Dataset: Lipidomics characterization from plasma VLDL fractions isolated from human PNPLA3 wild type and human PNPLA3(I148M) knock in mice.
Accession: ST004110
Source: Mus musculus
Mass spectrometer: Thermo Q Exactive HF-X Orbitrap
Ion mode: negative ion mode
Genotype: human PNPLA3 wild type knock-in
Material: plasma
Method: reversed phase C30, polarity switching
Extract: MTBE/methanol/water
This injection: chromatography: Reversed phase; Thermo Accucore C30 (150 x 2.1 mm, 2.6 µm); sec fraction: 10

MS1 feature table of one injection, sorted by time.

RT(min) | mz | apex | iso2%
5.18 | 226.8006 | 5.6e4 | -
5.20 | 472.9109 | 7.8e4 | -
5.20 | 522.9103 | 6.4e4 | -
5.21 | 554.9391 | 5.7e4 | -
5.23 | 248.9494 | 2.3e5 | -
5.23 | 357.0907 | 6.7e4 | -
5.23 | 272.0510 | 6.6e4 | -
5.24 | 571.8932 | 6.4e4 | -
5.25 | 224.9731 | 1.2e5 | -
5.25 | 222.8976 | 7.4e4 | -
5.25 | 632.8833 | 5.7e4 | -
5.27 | 542.8534 | 9.7e4 | -
5.27 | 576.8827 | 6.3e4 | -
5.27 | 245.9890 | 6.1e4 | -
5.28 | 249.0144 | 6.4e4 | -
5.30 | 248.9399 | 2.1e5 | -
5.30 | 638.8123 | 9.8e4 | -
5.30 | 660.8180 | 5.3e4 | -
5.30 | 600.9191 | 4.9e4 | -
5.31 | 607.8525 | 5.3e4 | -
5.33 | 249.1169 | 6.4e4 | -
5.34 | 226.9656 | 7.3e4 | -
5.34 | 250.9808 | 6.4e4 | -
5.36 | 272.0509 | 6.5e4 | -
5.37 | 301.5252 | 6.6e4 | -
5.37 | 561.8787 | 6.0e4 | -
5.39 | 248.9449 | 2.1e5 | -
5.40 | 249.0064 | 2.4e5 | -
5.40 | 460.8918 | 5.3e4 | -
5.42 | 346.9970 | 5.5e4 | -
5.43 | 250.1605 | 6.5e4 | -
5.45 | 504.8768 | 5.0e4 | -
5.46 | 556.8714 | 9.5e4 | -
5.46 | 262.9896 | 7.4e4 | -
5.46 | 438.8080 | 5.2e4 | -
5.48 | 621.8675 | 6.0e4 | -
5.49 | 339.9045 | 2.2e5 | -
5.49 | 480.9609 | 7.1e4 | -
5.49 | 376.0678 | 5.7e4 | -
5.55 | 602.8536 | 8.7e4 | -
